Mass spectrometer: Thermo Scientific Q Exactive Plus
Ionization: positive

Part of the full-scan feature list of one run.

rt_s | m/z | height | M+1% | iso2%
687 | 521.8163 | 1.1e6 | 54 | -
687 | 510.8095 | 1.1e6 | 59 | -
687 | 635.7012 | 1.0e6 | 123 | -
687 | 650.3762 | 9.8e5 | 90 | -
687 | 511.0601 | 9.5e5 | - | -
687 | 748.4446 | 7.4e5 | 84 | -
687 | 709.0780 | 5.6e5 | 129 | -
687 | 572.5919 | 5.6e5 | 61 | -
687 | 564.3291 | 5.6e5 | - | -
687 | 577.6004 | 4.8e5 | - | -
687 | 517.8103 | 4.8e5 | - | -
687 | 588.1058 | 1.4e6 | 40 | -
687 | 533.0731 | 1.4e6 | - | -
687 | 587.8550 | 1.3e6 | 81 | -
687 | 532.8226 | 1.2e6 | 58 | -
687 | 258.1614 | 7.2e5 | - | -
687 | 687.3858 | 7.1e5 | - | -
687 | 571.0791 | 6.6e5 | - | -
687 | 528.5660 | 6.0e5 | 41 | -
687 | 575.3360 | 5.5e5 | - | -
687 | 583.5984 | 5.3e5 | - | -
687 | 520.3030 | 5.0e5 | - | -
687 | 625.6840 | 4.8e5 | 78 | -
688 | 544.0796 | 1.2e6 | 33 | -
688 | 543.8286 | 1.1e6 | 77 | -
688 | 598.8617 | 1.1e6 | 75 | -
688 | 503.2975 | 5.5e5 | - | -
688 | 514.3042 | 5.1e5 | - | -
688 | 527.0535 | 4.8e5 | - | -
689 | 621.1256 | 1.4e6 | - | -
689 | 555.0864 | 1.4e6 | - | -
689 | 620.8744 | 1.3e6 | - | -
689 | 610.1190 | 1.2e6 | 37 | -
689 | 609.8679 | 9.9e5 | 92 | -
689 | 525.5615 | 6.3e5 | - | -
689 | 525.3105 | 6.2e5 | 63 | -
689 | 597.3487 | 5.7e5 | - | -
689 | 550.5791 | 5.6e5 | 51 | -
689 | 514.5550 | 5.6e5 | - | -
689 | 593.0923 | 4.7e5 | - | -
690 | 577.0993 | 1.7e6 | - | -
690 | 632.1320 | 1.3e6 | - | -
690 | 643.1385 | 1.3e6 | - | -
690 | 642.8876 | 1.1e6 | 79 | -
690 | 631.8812 | 9.3e5 | 113 | -
690 | 547.3236 | 8.1e5 | 74 | -
690 | 536.5678 | 7.2e5 | - | -
690 | 536.3165 | 7.0e5 | 79 | -
690 | 731.4112 | 5.3e5 | - | -
690 | 549.0662 | 5.1e5 | - | -
690 | 568.3337 | 4.9e5 | 52 | -
690 | 568.5867 | 4.8e5 | - | -
691 | 508.1813 | 2.1e6 | 25 | -
691 | 491.1546 | 1.8e6 | 24 | -
691 | 373.2738 | 1.7e6 | - | -
691 | 513.1365 | 1.6e6 | 23 | -
691 | 599.1124 | 1.3e6 | - | -
691 | 440.3220 | 1.2e6 | 24 | -
691 | 654.1451 | 1.1e6 | 41 | -
691 | 558.5812 | 9.8e5 | - | -
691 | 547.5746 | 9.7e5 | - | -
691 | 653.8941 | 7.8e5 | 101 | -
691 | 664.9010 | 7.8e5 | 92 | -
691 | 558.3304 | 7.6e5 | 82 | -
691 | 594.8550 | 5.7e5 | - | -
691 | 582.0857 | 5.6e5 | 54 | -
691 | 583.8494 | 5.3e5 | - | -
691 | 586.3425 | 5.0e5 | - | -
691 | 569.5876 | 1.0e6 | - | -
691 | 569.3371 | 9.3e5 | 66 | -
691 | 621.3760 | 9.3e5 | - | -
691 | 665.1514 | 9.1e5 | - | -
691 | 676.1581 | 9.1e5 | - | -
691 | 580.5943 | 9.0e5 | - | -
691 | 687.1645 | 8.2e5 | - | -
691 | 675.9073 | 7.0e5 | 86 | -
691 | 686.9142 | 6.0e5 | 77 | -
692 | 379.2957 | 2.0e6 | 26 | -
692 | 303.1707 | 1.9e6 | - | -
692 | 591.6010 | 1.0e6 | - | -
692 | 591.3504 | 1.0e6 | 59 | -
692 | 602.6073 | 9.4e5 | - | -
692 | 580.3420 | 9.0e5 | 62 | -
692 | 602.3561 | 7.0e5 | 94 | -
692 | 698.1713 | 6.1e5 | - | -
692 | 709.1778 | 5.2e5 | - | -
692 | 698.4222 | 5.2e5 | - | -
692 | 612.6128 | 5.0e5 | - | -
693 | 624.6203 | 1.1e6 | - | -
693 | 92.0369 | 1.0e6 | - | -
693 | 613.6140 | 9.3e5 | - | -
693 | 613.3626 | 8.3e5 | 72 | -
693 | 624.3681 | 7.1e5 | 80 | -
693 | 579.7547 | 6.6e5 | - | -
693 | 535.7285 | 6.6e5 | - | -
693 | 646.6333 | 6.3e5 | 47 | -
693 | 544.5334 | 6.1e5 | - | -
693 | 635.6270 | 6.1e5 | 41 | -
693 | 657.6400 | 5.8e5 | - | -
693 | 605.9696 | 5.7e5 | - | -
693 | 552.3210 | 5.4e5 | 71 | -
693 | 668.6464 | 5.3e5 | - | -
693 | 537.6451 | 5.3e5 | - | -
693 | 668.8972 | 5.0e5 | - | -
694 | 355.2635 | 3.1e6 | 26 | -
694 | 570.9496 | 7.6e5 | - | -
694 | 562.1443 | 6.4e5 | - | -
694 | 606.1705 | 6.4e5 | - | -
694 | 597.3665 | 6.4e5 | - | -
694 | 553.3400 | 6.3e5 | - | -
694 | 623.7809 | 5.7e5 | - | -
694 | 571.1501 | 5.7e5 | - | -
694 | 553.5395 | 5.6e5 | - | -
694 | 588.7605 | 5.5e5 | - | -
694 | 597.5657 | 5.5e5 | - | -
694 | 635.3789 | 5.4e5 | 87 | -
694 | 579.9553 | 5.2e5 | - | -
694 | 646.3828 | 5.0e5 | 81 | -
694 | 679.6529 | 4.9e5 | - | -
695 | 552.2076 | 2.0e6 | - | -
695 | 557.1629 | 1.3e6 | 28 | -
695 | 614.9756 | 5.8e5 | - | -
695 | 632.5858 | 5.8e5 | - | -
695 | 110.0201 | 2.5e6 | - | -
695 | 582.5503 | 5.4e5 | - | -
695 | 573.7454 | 5.0e5 | - | -
696 | 419.3157 | 1.1e6 | - | -
696 | 454.3527 | 9.7e5 | - | -
696 | 608.9661 | 5.0e5 | - | -
698 | 345.0609 | 2.8e6 | 18 | -
698 | 596.2342 | 1.8e6 | 28 | -
698 | 601.1883 | 7.1e5 | - | -
699 | 426.3216 | 1.9e6 | 28 | -
699 | 260.2588 | 1.2e6 | - | -
700 | 640.2606 | 1.2e6 | 35 | -
702 | 684.2865 | 2.4e6 | 36 | -
704 | 728.3124 | 2.6e6 | 39 | -
705 | 772.3381 | 1.8e6 | 35 | -
706 | 816.3644 | 2.9e6 | 44 | -
706 | 698.2651 | 9.2e5 | 49 | -
707 | 860.3905 | 3.1e6 | 47 | -
707 | 835.5324 | 2.7e6 | 64 | -
707 | 466.3161 | 2.6e6 | - | -
707 | 742.2912 | 1.2e6 | 47 | -
707 | 543.2510 | 6.5e5 | - | -
707 | 649.3861 | 5.6e5 | - | -
707 | 799.3378 | 5.3e5 | - | -
707 | 502.2250 | 4.9e5 | - | -
707 | 664.3880 | 4.8e5 | 63 | -
708 | 904.4166 | 2.1e6 | - | -
708 | 786.3174 | 9.3e5 | - | -
708 | 417.1995 | 8.5e5 | - | -
709 | 948.4431 | 1.5e6 | 42 | -
709 | 542.2892 | 8.9e5 | - | -
709 | 830.3436 | 6.5e5 | - | -
709 | 992.4693 | 1.2e6 | 50 | -
709 | 439.2126 | 1.1e6 | - | -
710 | 549.2777 | 3.9e6 | 51 | -
710 | 461.2256 | 1.5e6 | 45 | -
710 | 540.7645 | 1.4e6 | 51 | -
710 | 532.2513 | 1.0e6 | 52 | -
710 | 1036.4958 | 8.0e5 | 51 | -
710 | 510.2382 | 7.0e5 | 65 | -
710 | 874.3697 | 5.5e5 | 39 | -
710 | 110.5217 | 5.1e5 | - | -
710 | 452.7125 | 4.8e5 | - | -
711 | 412.2905 | 3.7e6 | 20 | -
711 | 483.2385 | 2.0e6 | 54 | -
711 | 562.7780 | 1.3e6 | 52 | -
711 | 554.2644 | 9.9e5 | 49 | -
711 | 496.7386 | 6.8e5 | 49 | -
711 | 918.3958 | 5.4e5 | 54 | -
711 | 474.7254 | 5.1e5 | - | -
711 | 962.4223 | 4.8e5 | - | -
712 | 615.3173 | 4.1e6 | 61 | -
712 | 637.3305 | 3.7e6 | 62 | -
712 | 527.2648 | 2.3e6 | 52 | -
712 | 505.2518 | 2.1e6 | 59 | -
712 | 584.7910 | 1.1e6 | 61 | -
712 | 606.8039 | 1.1e6 | 56 | -
712 | 395.2641 | 1.0e6 | 22 | -
712 | 628.8173 | 9.7e5 | 65 | -
712 | 518.7515 | 8.8e5 | 52 | -
712 | 576.2775 | 8.3e5 | 66 | -
712 | 598.2905 | 7.6e5 | 65 | -
713 | 659.3433 | 3.0e6 | 65 | -
713 | 681.3565 | 2.9e6 | 75 | -
713 | 703.3694 | 2.3e6 | 79 | -
713 | 303.1704 | 1.8e6 | 19 | -
713 | 725.3820 | 1.8e6 | 82 | -
713 | 650.8302 | 9.0e5 | 67 | -
713 | 490.2281 | 7.8e5 | 65 | -
713 | 620.3040 | 7.3e5 | 52 | -
713 | 468.2153 | 6.7e5 | - | -
713 | 694.8565 | 6.3e5 | 59 | -
713 | 642.3163 | 6.1e5 | 69 | -
713 | 672.8443 | 5.8e5 | - | -
713 | 664.3297 | 5.6e5 | - | -
713 | 635.3843 | 5.4e5 | - | -
713 | 318.3004 | 1.7e6 | - | -
713 | 747.3955 | 1.6e6 | 87 | -
713 | 791.4220 | 1.4e6 | 90 | -
713 | 622.3073 | 1.2e6 | 54 | -
713 | 769.4077 | 1.2e6 | 93 | -
713 | 813.4340 | 1.2e6 | 82 | -
713 | 578.2807 | 1.2e6 | 61 | -
713 | 271.2745 | 1.1e6 | - | -
713 | 295.1441 | 1.1e6 | 20 | -
713 | 556.2676 | 1.0e6 | 55 | -
713 | 835.4476 | 1.0e6 | - | -
713 | 534.2542 | 9.2e5 | 44 | -
713 | 250.1779 | 7.7e5 | - | -
713 | 512.2414 | 7.3e5 | - | -
713 | 716.8697 | 5.4e5 | - | -
713 | 569.7670 | 4.9e5 | - | -
714 | 600.2934 | 1.4e6 | 57 | -
714 | 607.0028 | 8.7e5 | 112 | -
714 | 666.3334 | 8.2e5 | 71 | -
714 | 709.7293 | 6.8e5 | - | -
714 | 857.9619 | 5.3e5 | - | -
715 | 500.3790 | 4.4e6 | 26 | 5
715 | 562.9769 | 1.0e6 | 87 | -
715 | 695.3891 | 8.5e5 | 63 | -
715 | 644.3191 | 8.3e5 | 82 | -
715 | 665.7040 | 8.1e5 | 102 | -
715 | 688.3456 | 7.0e5 | 74 | -
715 | 658.1287 | 6.2e5 | - | -
715 | 724.4067 | 6.1e5 | 42 | -
715 | 636.1165 | 5.6e5 | - | -
715 | 768.7662 | 5.4e5 | - | -
715 | 691.3980 | 5.3e5 | - | -
715 | 630.6781 | 4.7e5 | 79 | -
716 | 592.3258 | 1.2e6 | 70 | -
716 | 621.6779 | 1.2e6 | 84 | -
716 | 651.0288 | 9.6e5 | 113 | -
716 | 577.6521 | 9.5e5 | 84 | -
716 | 636.3518 | 9.4e5 | 96 | -
716 | 548.3001 | 7.8e5 | - | -
716 | 647.3737 | 7.6e5 | - | -
716 | 680.3794 | 7.5e5 | 104 | -
716 | 601.3296 | 6.6e5 | - | -
716 | 645.3556 | 5.8e5 | - | -
716 | 625.1101 | 5.7e5 | - | -
716 | 647.1223 | 5.5e5 | - | -
716 | 624.8579 | 5.2e5 | 98 | -
716 | 657.8777 | 4.9e5 | - | -
716 | 566.3015 | 4.7e5 | - | -
717 | 613.8497 | 5.2e5 | - | -
717 | 685.3721 | 1.1e6 | - | -
717 | 700.0489 | 8.6e5 | - | -
717 | 710.3589 | 8.5e5 | - | -
717 | 754.3856 | 8.2e5 | 74 | -
717 | 596.9868 | 7.1e5 | - | -
717 | 729.3984 | 7.0e5 | - | -
717 | 628.6041 | 6.8e5 | - | -
718 | 685.0379 | 1.9e6 | - | -
718 | 641.0129 | 1.7e6 | 73 | -
718 | 483.3525 | 1.5e6 | - | -
718 | 110.5214 | 1.4e6 | - | -
718 | 626.3382 | 1.4e6 | 101 | -
718 | 514.3580 | 1.3e6 | - | -
718 | 655.6877 | 1.2e6 | 103 | -
718 | 694.3929 | 1.0e6 | - | -
718 | 714.3892 | 9.8e5 | - | -
718 | 631.8556 | 8.5e5 | - | -
718 | 100.0756 | 7.5e5 | - | -
718 | 705.9009 | 6.9e5 | - | -
718 | 562.3152 | 6.9e5 | - | -
718 | 505.3342 | 4.7e5 | - | -
719 | 97.4238 | 3.9e6 | - | -
719 | 742.4117 | 1.5e6 | - | -
719 | 88.0757 | 9.0e5 | - | -
719 | 656.3843 | 8.3e5 | - | -
719 | 107.5172 | 8.1e5 | - | -
719 | 654.3669 | 7.8e5 | - | -
719 | 632.4572 | 5.7e5 | - | -
720 | 118.0861 | 1.4e6 | - | -
720 | 676.4829 | 7.8e5 | - | -
720 | 731.4109 | 6.4e5 | - | -
721 | 110.5215 | 1.5e6 | - | -
721 | 260.2579 | 1.3e6 | - | -
721 | 720.4125 | 8.0e5 | - | -
721 | 101.0596 | 6.4e5 | - | -
721 | 756.4224 | 5.7e5 | - | -
721 | 685.5964 | 5.5e5 | - | -
722 | 338.2168 | 2.1e6 | - | -
722 | 685.3969 | 8.3e5 | - | -
722 | 115.0946 | 5.4e5 | - | -
723 | 485.2671 | 1.5e6 | - | -
723 | 413.2976 | 6.8e5 | - | -
723 | 242.2471 | 5.6e5 | - | -
723 | 632.3634 | 5.6e5 | - | -
724 | 426.3057 | 2.7e6 | 22 | -
724 | 409.2793 | 9.0e5 | - | -
724 | 665.1268 | 7.4e5 | - | -
724 | 709.1534 | 7.2e5 | - | -
724 | 435.3112 | 6.3e5 | - | -
724 | 676.3898 | 5.8e5 | - | -
724 | 687.1395 | 5.3e5 | - | -
724 | 357.2785 | 1.8e6 | - | -
724 | 457.3239 | 6.6e5 | 50 | -
724 | 665.3771 | 5.7e5 | - | -
724 | 620.8498 | 4.7e5 | - | -
725 | 456.3679 | 3.9e6 | 32 | -
725 | 385.3099 | 3.2e6 | 28 | -
725 | 135.0803 | 1.9e6 | - | -
725 | 421.3308 | 1.0e6 | - | -
725 | 479.3369 | 6.6e5 | - | -
725 | 107.0854 | 6.0e5 | - | -
725 | 501.3502 | 5.5e5 | 62 | -
725 | 523.3631 | 5.5e5 | - | -
726 | 288.2532 | 3.6e6 | 18 | -
726 | 544.3044 | 4.8e5 | - | -
727 | 498.3631 | 1.7e6 | 27 | -
727 | 316.2845 | 6.2e5 | - | -
727 | 717.3653 | 5.4e5 | 33 | -
727 | 739.3771 | 5.0e5 | 61 | -
728 | 485.2676 | 3.0e6 | - | -
728 | 607.3004 | 8.4e5 | - | -
728 | 629.3133 | 8.1e5 | 45 | -
728 | 254.2478 | 7.3e5 | - | -
728 | 673.3396 | 6.5e5 | 74 | -
728 | 410.2741 | 6.4e5 | - | -
728 | 651.3263 | 6.1e5 | 28 | -
728 | 645.6841 | 4.9e5 | 96 | -
728 | 695.3516 | 4.8e5 | 70 | -
729 | 585.2872 | 6.1e5 | - | -
730 | 295.2266 | 5.8e5 | - | -
730 | 277.2160 | 5.3e5 | - | -
730 | 800.3319 | 5.0e5 | - | -
731 | 668.2535 | 6.0e5 | - | -
731 | 712.2801 | 5.1e5 | 43 | -
731 | 229.1434 | 5.0e5 | - | -
731 | 332.3157 | 2.5e6 | - | -
731 | 357.2786 | 5.7e5 | - | -
731 | 624.2285 | 4.7e5 | - | -
733 | 680.5449 | 3.1e6 | - | -
733 | 277.1797 | 1.7e6 | - | -
733 | 453.3567 | 1.3e6 | - | -
733 | 319.1901 | 1.3e6 | - | -
733 | 295.1902 | 1.3e6 | - | -
733 | 563.2745 | 6.7e5 | 56 | -
733 | 417.3358 | 6.6e5 | - | -
733 | 519.2487 | 6.1e5 | - | -
733 | 709.4038 | 5.7e5 | - | -
733 | 435.3464 | 5.3e5 | - | -
733 | 607.8022 | 5.1e5 | - | -
733 | 464.3137 | 5.0e5 | - | -
734 | 468.3313 | 4.0e6 | 28 | -
734 | 871.4997 | 3.9e6 | 53 | -
734 | 463.2134 | 2.8e6 | 28 | -
734 | 504.2400 | 2.4e6 | 36 | 28
734 | 436.2538 | 1.5e6 | - | -
734 | 246.1213 | 1.5e6 | 42 | -
734 | 337.2520 | 9.8e5 | - | -
734 | 371.2577 | 8.7e5 | - | -
734 | 91.0541 | 8.3e5 | - | -
734 | 431.2757 | 8.2e5 | - | -
734 | 418.2118 | 7.1e5 | - | -
734 | 794.1899 | 6.9e5 | - | -
734 | 651.8281 | 5.6e5 | - | -
734 | 484.3110 | 5.4e5 | - | -
734 | 200.2370 | 2.6e6 | - | -
734 | 728.1525 | 1.2e6 | - | -
734 | 750.4164 | 9.2e5 | - | -
734 | 761.4214 | 6.4e5 | - | -
734 | 739.4095 | 6.4e5 | - | -
734 | 764.6664 | 5.3e5 | - | -
734 | 591.2332 | 5.0e5 | - | -
735 | 695.1323 | 9.6e5 | - | -
735 | 706.1390 | 8.4e5 | - | -
735 | 694.8810 | 7.8e5 | 86 | -
735 | 728.4045 | 6.9e5 | - | -
735 | 717.3949 | 6.9e5 | - | -
735 | 706.3902 | 6.4e5 | - | -
736 | 256.2633 | 2.0e6 | - | -
736 | 684.1259 | 9.9e5 | - | -
736 | 684.3767 | 5.9e5 | - | -
736 | 673.3700 | 5.2e5 | - | -
737 | 424.2900 | 8.2e5 | - | -
737 | 817.7685 | 7.4e5 | - | -
737 | 832.7789 | 7.1e5 | - | -
737 | 662.3638 | 6.3e5 | - | -
737 | 709.6340 | 5.9e5 | - | -
737 | 640.0997 | 5.8e5 | - | -
737 | 847.4544 | 5.6e5 | - | -
737 | 698.8781 | 5.6e5 | - | -
737 | 687.6208 | 5.4e5 | - | -
737 | 676.6146 | 5.2e5 | - | -
737 | 651.3570 | 4.9e5 | - | -
738 | 774.0780 | 1.3e6 | - | -
738 | 788.4185 | 8.1e5 | 149 | -
738 | 803.0947 | 7.3e5 | 110 | -
738 | 665.8588 | 5.1e5 | - | -
738 | 654.3506 | 5.1e5 | - | -
738 | 818.4368 | 5.1e5 | - | -
738 | 640.3506 | 5.0e5 | - | -
738 | 729.7175 | 1.3e6 | 113 | -
738 | 409.1616 | 1.1e6 | - | -
738 | 759.0679 | 1.0e6 | 107 | -
